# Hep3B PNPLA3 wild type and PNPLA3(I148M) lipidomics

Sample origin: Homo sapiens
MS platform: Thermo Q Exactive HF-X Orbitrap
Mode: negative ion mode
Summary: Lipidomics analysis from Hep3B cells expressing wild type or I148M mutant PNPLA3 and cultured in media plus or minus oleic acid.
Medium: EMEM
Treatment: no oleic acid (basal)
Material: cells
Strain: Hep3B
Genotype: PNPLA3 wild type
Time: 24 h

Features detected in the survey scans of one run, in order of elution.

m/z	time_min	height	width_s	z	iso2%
755.5448	12.87	2.8e5	11	-	-
888.5364	12.87	1.1e5	4	-	-
1176.2880	12.87	1.1e5	7	-	-
483.4415	12.87	1.1e5	10	-	-
736.6776	12.87	1.1e5	7	-	-
1640.1852	12.87	9.3e4	6	-	-
960.5516	12.87	8.2e4	7	-	-
1486.0792	12.88	2.0e5	10	-	-
878.5139	12.88	1.4e5	5	-	-
742.1788	12.88	1.2e5	6	-	-
1570.1050	12.88	1.2e5	9	-	-
856.5297	12.88	1.1e5	9	-	-
1075.8843	12.90	2.5e5	9	1	-
762.5303	12.90	2.4e5	7	-	-
1614.1685	12.90	2.1e5	9	1	82
242.9433	12.90	1.5e5	16	-	-
1025.8508	12.90	1.4e5	6	-	-
716.1751	12.90	1.0e5	4	-	-
872.4986	12.91	1.7e5	8	1	-
495.4788	12.91	1.0e5	8	-	-
875.5712	12.91	8.2e4	3	-	-
866.5831	12.92	2.1e5	18	-	-
1175.2887	12.92	1.3e5	5	-	-
860.5429	12.95	1.8e5	5	-	-
214.1346	12.95	1.5e5	19	-	-
762.6014	12.95	1.2e5	7	-	-
1484.0713	12.98	3.1e5	10	1	-
1500.1005	12.98	2.1e5	12	1	-
1045.8581	12.98	2.0e5	8	-	-
302.8269	12.98	1.1e5	6	-	-
761.3835	13.00	3.2e5	9	-	-
303.2328	13.00	1.7e5	8	-	-
818.5586	13.00	1.6e5	9	-	-
439.4155	13.01	2.3e5	135	-	-
481.3322	13.01	2.0e5	15	-	-
768.4635	13.02	2.9e5	4	-	-
1618.0411	13.02	1.7e5	4	-	-
915.5927	13.02	1.5e5	9	-	-
727.6479	13.02	1.3e5	22	-	-
829.5361	13.04	2.3e5	5	-	-
701.5854	13.04	1.6e5	16	-	-
710.6502	13.04	1.6e5	24	-	-
834.5736	13.04	1.4e5	6	-	-
837.5407	13.05	2.0e5	10	-	-
302.8303	13.05	1.8e5	11	-	-
1579.1463	13.05	1.8e5	12	-	-
743.5961	13.05	1.2e5	10	-	-
747.6175	13.07	3.1e5	12	-	-
664.5141	13.07	2.1e5	6	-	-
473.2823	13.07	2.0e5	24	-	-
1515.1229	13.07	1.1e5	4	-	-
214.4511	13.08	2.7e5	4	-	-
652.5130	13.11	2.0e5	5	-	-
852.5762	13.11	1.1e5	31	-	-
583.5315	13.11	8.1e4	4	-	-
294.1794	13.11	7.0e4	13	-	-
923.5837	13.13	1.4e5	9	-	-
1327.8112	13.13	1.2e5	6	1	-
970.5030	13.13	8.4e4	6	-	-
1582.0895	13.13	8.3e4	3	1	-
666.5100	13.13	6.8e4	120	-	-
777.6114	13.14	2.5e5	10	1	-
928.5277	13.14	1.1e5	3	-	-
934.5349	13.14	1.0e5	13	-	-
866.5841	13.14	8.5e4	23	-	-
879.5954	13.14	6.2e4	19	-	-
948.5945	13.14	5.9e4	6	-	-
827.5646	13.16	2.7e5	17	-	-
816.5700	13.16	1.4e5	18	1	-
804.6643	13.16	1.2e5	13	-	-
804.4884	13.16	1.1e5	6	-	-
906.6235	13.16	1.0e5	13	-	-
440.4191	13.16	7.0e4	33	-	-
578.5154	13.16	6.6e4	4	-	-
990.5672	13.16	4.9e4	4	-	-
940.5502	13.17	1.4e5	29	1	-
704.5239	13.17	1.3e5	10	1	-
397.3687	13.17	6.4e4	51	-	-
846.5487	13.18	1.1e5	28	-	-
1590.1666	13.18	7.3e4	17	1	-
968.5726	13.18	4.6e4	14	-	-
1574.1312	13.18	4.0e4	8	-	-
829.5815	13.20	1.2e5	27	-	-
874.5698	13.20	1.1e5	11	-	-
850.5596	13.20	7.1e4	18	-	-
822.5661	13.20	4.8e4	13	-	-
216.8792	13.20	4.6e4	6	-	-
804.1529	13.20	3.9e4	4	-	-
462.3219	13.20	3.4e4	3	-	-
425.4002	13.21	1.4e5	30	-	-
825.6345	13.21	6.6e4	15	-	-
313.2384	13.21	5.3e4	17	-	-
907.6241	13.21	4.9e4	5	-	-
837.6149	13.21	4.5e4	15	-	-
271.2280	13.21	4.5e4	33	-	-
760.5147	13.23	1.2e5	38	1	29
960.5500	13.23	1.0e5	20	-	-
748.4725	13.23	8.6e4	8	-	-
736.6788	13.23	8.4e4	7	-	-
830.6651	13.23	7.3e4	11	-	-
